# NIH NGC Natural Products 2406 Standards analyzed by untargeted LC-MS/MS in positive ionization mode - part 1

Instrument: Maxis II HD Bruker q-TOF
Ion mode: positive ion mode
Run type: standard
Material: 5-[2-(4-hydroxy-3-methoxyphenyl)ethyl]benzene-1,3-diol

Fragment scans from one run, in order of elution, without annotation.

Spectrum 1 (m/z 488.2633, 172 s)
Tall (above 20% of base peak): [193.073 488.270 390.197 322.130]
Medium (5-20%): [194.076 192.065 420.206 130.065 323.132 198.129 391.199 163.062 165.080 191.060 137.081]
Short (below 5%): [162.029 109.064 183.104]

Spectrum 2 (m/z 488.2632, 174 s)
Tall (above 20% of base peak): [488.268 193.073 322.131 390.195 192.067]
Medium (5-20%): [323.136 391.197 198.126 194.080 130.068 420.201]
Short (below 5%): [366.208 171.096 106.038 191.095 249.185 221.048 165.078]

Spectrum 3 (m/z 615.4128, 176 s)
Tall (above 20% of base peak): [345.197 327.186]
Medium (5-20%): [309.175 346.200 615.419 328.189]
Short (below 5%): [310.178 347.202 343.189 329.188]

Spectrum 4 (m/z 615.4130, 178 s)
Tall (above 20% of base peak): [327.187 345.197 309.175]
Medium (5-20%): [346.200 615.418 328.185]
Short (below 5%): [310.182 291.159 311.225 155.104 235.208 343.178 109.102 345.094 115.077 561.316 219.873 570.121]

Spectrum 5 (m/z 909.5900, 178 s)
Tall (above 20% of base peak): [405.278 264.079 406.272 438.178 249.165 157.100 155.087 424.297 387.277 95.086]
Medium (5-20%): [423.298 708.380 310.085 199.139 511.258 291.222 296.052 161.096]

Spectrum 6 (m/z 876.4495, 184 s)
Tall (above 20% of base peak): [390.193 198.128 322.131 193.073 391.197 130.065 205.073]
Medium (5-20%): [323.134 334.132 199.131 191.057 194.077 177.077 163.061]
Short (below 5%): [392.201 192.062 335.131 156.081]

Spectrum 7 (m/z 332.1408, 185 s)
Tall (above 20% of base peak): [332.142 260.047 261.058 274.061 247.039]
Medium (5-20%): [262.058 263.046 222.025 243.105 274.111 81.061 223.037 287.169 276.075 170.098 184.061 103.075 158.064]

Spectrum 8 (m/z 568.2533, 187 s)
Tall (above 20% of base peak): [390.195 568.260 193.072 322.130 179.070 391.196 161.061]
Medium (5-20%): [500.198 198.128 192.066 194.077 130.064 323.139 180.074 334.137 162.033]
Short (below 5%): [376.189 162.065]

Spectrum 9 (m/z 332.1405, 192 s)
Tall (above 20% of base peak): [332.142 261.055 288.078 260.049 262.061 274.061]
Medium (5-20%): [222.032 223.041 247.038 302.098 236.049 263.070 275.068 248.049 289.085 273.057 276.062 303.099]

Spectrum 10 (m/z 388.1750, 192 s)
Tall (above 20% of base peak): [320.114 106.041 319.110 162.031 108.056 157.076 107.046]
Medium (5-20%): [185.065 184.111 318.100 169.085 136.051 188.968 158.086 181.088 388.179 274.078 321.119]

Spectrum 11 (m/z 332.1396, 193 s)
Tall (above 20% of base peak): [332.143 261.055 288.078 260.050 262.060 223.039 274.061]
Medium (5-20%): [247.039 222.034 263.071 275.069 302.097 236.047 276.076 303.096]
Short (below 5%): [273.050 249.040 287.074]

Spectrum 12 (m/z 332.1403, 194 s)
Tall (above 20% of base peak): [332.143 261.053 288.079 260.048 262.061 223.040]
Medium (5-20%): [263.066 222.030 247.039 248.041 274.065 302.095 289.085 236.049 287.075 316.161 275.072]
Short (below 5%): [195.084]

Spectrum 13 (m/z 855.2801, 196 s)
Tall (above 20% of base peak): [407.112 439.138]
Medium (5-20%): [408.114]
Short (below 5%): [409.120 440.144 321.040]

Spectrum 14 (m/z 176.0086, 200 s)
Tall (above 20% of base peak): [95.010 104.015 86.004 116.006]
Medium (5-20%): [96.001 107.125 107.001 126.010 97.002 116.994 105.015]
Short (below 5%): [118.000 154.973]

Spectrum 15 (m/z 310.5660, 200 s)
Tall (above 20% of base peak): [134.978 152.991 171.002 259.039 264.050 234.049 244.031 258.071 245.048 74.930 215.053 156.033 184.015 218.032 230.038 200.039 162.021 258.044]

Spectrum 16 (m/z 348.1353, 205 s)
Tall (above 20% of base peak): [305.120 234.032 348.137 196.017 248.044 312.163 330.126 261.056]
Medium (5-20%): [235.034 306.128 270.153 262.025 227.089 220.019 201.077 204.061 245.055 200.073]

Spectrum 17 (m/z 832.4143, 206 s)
Tall (above 20% of base peak): [362.154 302.133 304.127]
Medium (5-20%): [364.149 363.162 331.138 303.139 232.054 332.142 294.147]
Short (below 5%): [234.053 330.131 260.050 334.142 266.160 367.158 231.042 245.050]

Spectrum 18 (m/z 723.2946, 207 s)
Tall (above 20% of base peak): [362.155 312.161 302.135 331.137 242.084]
Medium (5-20%): [363.154 260.045 241.076 304.135 232.056 364.153 243.084 234.054 255.084 258.075 268.099 326.186 233.060]

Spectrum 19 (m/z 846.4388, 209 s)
Tall (above 20% of base peak): [304.129 390.148 302.130 392.148 303.137 391.151 305.129 393.146 349.144 312.167 119.088 234.049]
Medium (5-20%): [304.090 354.165 232.055 459.154 437.202 392.091]

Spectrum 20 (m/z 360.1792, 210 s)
Tall (above 20% of base peak): [360.179 300.160 328.157 186.057]
Medium (5-20%): [230.080 201.151 284.167 231.089 301.166 202.086 316.118 190.048 258.073 285.180 228.074 160.077 302.141 258.146]

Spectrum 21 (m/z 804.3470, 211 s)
Tall (above 20% of base peak): [302.133 390.147]
Medium (5-20%): [414.128 303.134 412.129 312.158 391.147 304.132 305.121 348.135 392.144 232.058 313.159 413.133 234.046 231.041]
Short (below 5%): [306.122 233.063]

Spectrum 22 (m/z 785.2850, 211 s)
Tall (above 20% of base peak): [304.129 305.132 393.149 392.146]
Medium (5-20%): [394.152 350.135 234.050 306.134 351.138 307.116 303.133 302.130 233.047 308.121 391.152 248.062 312.162]
Short (below 5%): [260.066]

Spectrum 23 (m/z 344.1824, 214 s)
Tall (above 20% of base peak): [284.167 214.087 213.080]
Medium (5-20%): [226.086 326.176 212.077 215.093 228.104 227.093 188.074 199.063 285.169 185.086 230.157 311.145 171.069]
Short (below 5%): [254.119 131.070]

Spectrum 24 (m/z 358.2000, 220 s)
Tall (above 20% of base peak): [298.182 227.096]
Medium (5-20%): [284.167 228.100 214.086 240.105 312.156 358.204 226.088 241.108 299.183 212.071 213.080 170.095 156.083]
Short (below 5%): [184.080 254.119 227.165]

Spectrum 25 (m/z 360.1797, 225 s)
Tall (above 20% of base peak): [328.155 240.103 360.181 284.165 213.078 212.072 214.091 257.069 226.083]
Medium (5-20%): [242.084 159.068 242.156 188.074 284.094 230.079 329.157 256.057 130.062]

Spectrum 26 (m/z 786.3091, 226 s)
Tall (above 20% of base peak): [402.192 385.129]
Medium (5-20%): [403.195 327.087 342.171 300.161 283.157 284.165 386.133]
Short (below 5%): [328.155 301.071 360.181 312.064 328.090 212.069 230.082 315.087 343.178]

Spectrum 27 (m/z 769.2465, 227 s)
Tall (above 20% of base peak): [327.087 385.129 301.071 312.061 328.095]
Medium (5-20%): [386.128 358.203 313.077 315.081 289.072 387.138 297.042 296.063 284.075 298.171]
Short (below 5%): [532.316 367.108 424.132]

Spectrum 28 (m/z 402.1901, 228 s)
Tall (above 20% of base peak): [402.193 342.170]
Medium (5-20%): [300.159 328.154 230.082 212.071 283.157 284.165 201.151 360.181 184.077 229.073 213.077 214.086 244.096 226.089 243.089 186.055]

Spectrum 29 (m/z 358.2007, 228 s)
Tall (above 20% of base peak): [298.181 254.119 284.165]
Medium (5-20%): [228.101 227.094 213.080 214.085 240.103 358.203 312.161 299.185 226.088 212.071 241.108 229.109 268.134]
Short (below 5%): [269.141 189.078]

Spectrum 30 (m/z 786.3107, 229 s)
Tall (above 20% of base peak): [402.193 437.194 385.130 327.089 438.198]
Medium (5-20%): [403.194 300.158 328.153 386.134 328.089 312.059 301.073 284.161 315.088 342.167 298.047 286.049 405.170]

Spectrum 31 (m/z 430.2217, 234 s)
Tall (above 20% of base peak): [430.225 328.191 372.181 270.145]
Medium (5-20%): [271.118 373.179 200.069 329.198 345.187 258.115 331.169 242.085 344.185 312.200 272.129 296.167 213.077 226.088]

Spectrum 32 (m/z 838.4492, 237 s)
Tall (above 20% of base peak): [402.192]
Medium (5-20%): [403.194 342.169 328.154]
Short (below 5%): [300.162 284.163 283.157 360.181 212.069 404.194 405.209 272.087]

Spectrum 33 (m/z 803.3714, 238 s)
Tall (above 20% of base peak): [413.147 414.153]
Medium (5-20%): [415.147]
Short (below 5%): [402.187 403.199 337.171 405.210 284.160 415.067 404.203 231.076 317.339 265.070 97.069]

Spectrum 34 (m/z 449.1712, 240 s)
Tall (above 20% of base peak): [403.167]
Medium (5-20%): [431.167 404.169 343.149 449.172 259.089 241.080 223.114 288.131 389.157]
Short (below 5%): [371.139 405.168 399.135 185.100 432.162 325.185 123.116 244.064]

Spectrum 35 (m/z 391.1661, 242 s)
Tall (above 20% of base peak): [345.161 309.182 346.165]
Medium (5-20%): [267.179 259.087 333.127 291.112 310.185 373.163 195.117 81.071 159.084 224.120 303.135 223.120 119.084 331.147]
Short (below 5%): [301.101]

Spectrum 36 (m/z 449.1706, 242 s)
Tall (above 20% of base peak): [403.171 404.174]
Medium (5-20%): [259.091 405.165 357.127 380.106 325.182 224.120 362.157 343.148 293.148 301.136 241.082 361.152 195.116 193.035 286.092]
Short (below 5%): [371.106]

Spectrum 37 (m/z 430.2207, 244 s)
Tall (above 20% of base peak): [430.223 328.192]
Medium (5-20%): [372.181 284.128 344.186 270.150 258.111 329.197 373.183 184.073]
Short (below 5%): [370.204 242.083 226.087 214.083 200.070 257.104 330.174 271.152]

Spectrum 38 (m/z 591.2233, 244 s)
Tall (above 20% of base peak): [160.075 302.130 202.087 591.227 390.147 503.216]
Medium (5-20%): [303.130 304.131 311.197 504.215 260.050 246.063 305.120 143.072 149.135 353.232 170.059 261.060]

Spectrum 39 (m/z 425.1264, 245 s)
Tall (above 20% of base peak): [379.123 343.144 425.124 301.143 259.091 81.066 179.026 193.038 380.127]
Medium (5-20%): [288.128 123.115 344.150 194.022 220.031 331.136 407.121 244.060 191.029]

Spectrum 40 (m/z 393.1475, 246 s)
Tall (above 20% of base peak): [347.162 313.162 333.127 291.114 314.163 312.157 226.092 214.085 247.048 346.164 267.168]
Medium (5-20%): [107.086 315.165 119.085 240.105 305.128 334.135 270.166]

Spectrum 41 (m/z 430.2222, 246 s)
Tall (above 20% of base peak): [430.223 328.190 370.210 258.111]
Medium (5-20%): [344.181 369.185 372.191 270.150 313.172 200.080 329.194 373.184 371.195 324.174 271.123 208.127 81.056 252.081]

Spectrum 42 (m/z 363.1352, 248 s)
Tall (above 20% of base peak): [303.116 181.006 259.054 363.138 247.053]
Medium (5-20%): [304.118 211.115 155.086 210.103 156.092 91.053 146.034 141.069 207.018 256.065 275.126 295.131 169.099]

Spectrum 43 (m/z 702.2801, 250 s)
Tall (above 20% of base peak): [312.161 391.134 303.115 349.123]
Medium (5-20%): [284.167 331.113 313.167 214.087 181.007 242.082 306.107 392.139]
Short (below 5%): [209.000 304.118 268.098 243.091 305.117 351.125]

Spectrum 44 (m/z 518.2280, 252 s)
Tall (above 20% of base peak): [430.217 518.234]
Medium (5-20%): [431.222 302.132 232.054 245.063 432.216 476.224 433.206]
Short (below 5%): [231.046 258.069 247.043 246.067 272.085 244.053 303.133 233.061 459.220]

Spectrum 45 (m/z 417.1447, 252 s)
Tall (above 20% of base peak): [417.148]
Medium (5-20%): [345.163 223.111 346.165 267.180 259.090 357.124 309.185 265.124]
Short (below 5%): [329.984 186.071 327.077 195.118 257.072 244.060 237.130 159.081 373.077]

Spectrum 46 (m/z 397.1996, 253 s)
Tall (above 20% of base peak): [397.202 309.188 323.163]
Medium (5-20%): [279.110 365.179 295.174 237.126 353.142 347.166 214.062 185.065 211.109 146.069 267.106 188.046 253.089 161.057 93.070]

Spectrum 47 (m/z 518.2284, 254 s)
Tall (above 20% of base peak): [430.217 518.236 431.222]
Medium (5-20%): [302.134 232.055 476.227 433.203 432.218 258.065 233.054 247.045 245.061 273.086]
Short (below 5%): [304.133 303.141 87.045 234.057 231.045]

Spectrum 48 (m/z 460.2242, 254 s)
Tall (above 20% of base peak): [372.214 460.230 373.207]
Medium (5-20%): [302.129 258.070 231.047 232.060 218.040 195.033 429.234 135.121 247.070 248.080 217.022 201.119 225.096 144.087 230.040]

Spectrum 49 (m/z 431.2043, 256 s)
Tall (above 20% of base peak): [329.178 371.226 431.210]
Medium (5-20%): [123.115 107.086 399.218 151.112 207.071 297.146 109.101 197.096 315.125 285.117 257.119 330.175 372.189 169.101 225.090]

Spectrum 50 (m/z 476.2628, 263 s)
Tall (above 20% of base peak): [476.268]
Medium (5-20%): [404.212 328.192 330.169 444.241 342.177 201.154 386.235 331.170 316.154 318.169 256.098 370.205 405.216 299.157 202.159 315.111]
Short (below 5%): [233.146]

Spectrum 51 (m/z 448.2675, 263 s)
Tall (above 20% of base peak): [270.207 179.072 161.060 224.201 448.269]
Medium (5-20%): [282.206 133.066 271.209 206.194 225.201 236.203 170.192 180.074 196.213 105.070 430.279 218.085 162.063]

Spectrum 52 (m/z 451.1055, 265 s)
Tall (above 20% of base peak): [195.118 252.118 220.035 223.015 287.087 407.054 223.115 232.910 207.120 379.116 179.073 241.219 77.033 436.095 250.147 337.088 272.068 222.101]

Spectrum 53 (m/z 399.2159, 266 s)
Tall (above 20% of base peak): [399.220 367.196]
Medium (5-20%): [339.197 199.078 187.079 371.224 173.102 214.071 297.187 311.207 239.104 81.069 123.121 159.077 155.076 162.060 229.088 185.102]

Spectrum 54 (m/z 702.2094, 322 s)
Tall (above 20% of base peak): [299.063 225.042 355.071 371.102 223.063 429.088 285.008 359.031 91.058 167.055 445.124 356.069]
Medium (5-20%): [300.064 297.081 372.105 226.043 360.023 164.094]

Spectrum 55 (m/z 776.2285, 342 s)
Tall (above 20% of base peak): [299.063 355.072 371.104 225.044 285.010 223.065 91.058 359.029 300.061 167.057 429.093]
Medium (5-20%): [297.081 445.125 356.072 303.022 281.054 149.045 226.044]

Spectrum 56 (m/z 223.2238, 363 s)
Tall (above 20% of base peak): [150.137 108.090 107.085 105.072 122.105]
Medium (5-20%): [105.046 149.131 93.070 223.224 121.102 206.202 80.063 119.091 96.057 132.959 106.049 94.072 213.970]

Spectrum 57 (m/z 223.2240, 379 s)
Tall (above 20% of base peak): [150.138 94.071 91.056 79.053 149.138 108.089 206.198 136.120 123.112 92.053 93.072]
Medium (5-20%): [121.101 120.087 105.048 105.066 96.053 96.940 103.054]

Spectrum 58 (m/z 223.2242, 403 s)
Tall (above 20% of base peak): [150.138 149.132 91.053 95.047 206.194 223.221 105.076]
Medium (5-20%): [94.075 107.088 119.058 105.045 93.070 122.102 149.088 121.098 108.087 134.086 80.055]

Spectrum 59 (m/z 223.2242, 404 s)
Tall (above 20% of base peak): [150.136 107.086 93.070]
Medium (5-20%): [92.058 108.087 122.104 80.055 91.054 149.132 121.106 81.069 120.066 106.077 176.153 135.122 107.059 138.952 93.049]

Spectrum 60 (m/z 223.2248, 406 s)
Tall (above 20% of base peak): [206.196 150.135 149.131 108.087 81.068 94.074 91.054 93.073 106.050 92.056]
Medium (5-20%): [107.081 106.070 110.106 95.048 121.098 124.121 79.053 119.059]

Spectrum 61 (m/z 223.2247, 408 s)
Tall (above 20% of base peak): [150.136 149.132 105.044 107.086 108.088 121.099 93.071 106.049]
Medium (5-20%): [92.060 82.072 79.020 103.044 109.096 81.070 95.051 206.196 94.072 106.076]

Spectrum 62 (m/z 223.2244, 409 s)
Tall (above 20% of base peak): [150.137 149.131 121.100 93.069]
Medium (5-20%): [105.069 206.199 107.085 105.044 106.077 77.042 104.911 135.106 106.050 92.058 82.073 123.117 91.055 124.069]

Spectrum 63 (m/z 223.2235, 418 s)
Tall (above 20% of base peak): [150.137 206.201 149.133 93.071 91.052 108.090]
Medium (5-20%): [77.037 122.104 107.086 79.057 106.074 96.090 90.022 119.066 95.085 96.054 151.138 136.118]

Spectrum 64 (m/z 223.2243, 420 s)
Tall (above 20% of base peak): [150.136 206.199 149.133 105.045]
Medium (5-20%): [79.055 80.057 81.069 124.121 106.074 91.056 135.116 223.228 121.103 123.119 93.071 103.056 119.061 92.058]

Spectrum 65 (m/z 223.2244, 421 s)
Tall (above 20% of base peak): [150.133 149.131]
Medium (5-20%): [105.068 105.044 122.103 94.075 163.147 108.089 119.063 92.059 95.086 94.053 123.113 80.055 91.053 162.139 95.951 130.067]

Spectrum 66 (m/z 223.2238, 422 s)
Tall (above 20% of base peak): [150.135 108.088 94.070 206.199 149.129]
Medium (5-20%): [91.053 105.044 106.970 106.071 92.065 123.114 109.094 93.070 205.193 79.051 122.102 83.084 119.056]

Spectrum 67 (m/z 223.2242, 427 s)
Tall (above 20% of base peak): [150.138 91.055 206.206 95.081 136.124]
Medium (5-20%): [105.042 135.119 121.102 122.104 92.062 105.071 149.136 148.130 123.124 120.095 107.084 93.068 94.076]

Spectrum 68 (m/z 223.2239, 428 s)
Tall (above 20% of base peak): [150.135 107.085 93.069 206.201 79.051 106.048]
Medium (5-20%): [119.083 149.135 122.108 223.226 96.088 149.839 105.070 78.047 121.103 124.121 136.121 106.076]

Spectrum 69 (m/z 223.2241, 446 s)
Tall (above 20% of base peak): [150.136 149.132 108.091 150.115 82.070 124.119 110.105 206.201]
Medium (5-20%): [107.086 95.088 91.054 79.056 149.009 94.078 205.198 120.064 207.205 121.105]

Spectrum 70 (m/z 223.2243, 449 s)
Tall (above 20% of base peak): [150.135 108.087 149.131 94.073 107.087 136.125]
Medium (5-20%): [93.071 105.042 81.069 95.088 164.147 105.067 106.074 135.120 120.048 77.039 119.062 109.063]

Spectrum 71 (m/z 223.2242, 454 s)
Tall (above 20% of base peak): [150.137 107.084 206.199 94.074 79.056 135.118 149.134 122.104]
Medium (5-20%): [106.048 91.053 108.089 121.101 124.122 92.056 163.148 138.135 223.223 115.053]

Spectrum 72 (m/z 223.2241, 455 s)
Tall (above 20% of base peak): [150.138 121.105 105.068 105.052 206.198 149.131 92.059]
Medium (5-20%): [122.105 136.123 108.090 118.905 110.101 93.074 91.055 223.226 82.075]

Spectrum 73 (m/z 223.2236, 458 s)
Tall (above 20% of base peak): [150.135 149.133 93.067 108.084 107.083 206.198 79.055]
Medium (5-20%): [91.055 106.074 136.125 80.059 92.056 82.074 105.069 96.074 205.195 121.101 94.074]

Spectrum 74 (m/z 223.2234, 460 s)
Tall (above 20% of base peak): [150.138 149.133 108.089 206.200 91.056 120.066 105.068 92.057]
Medium (5-20%): [107.087 95.084 93.072 135.117 77.038 94.073 109.068 83.086 106.054 174.100]
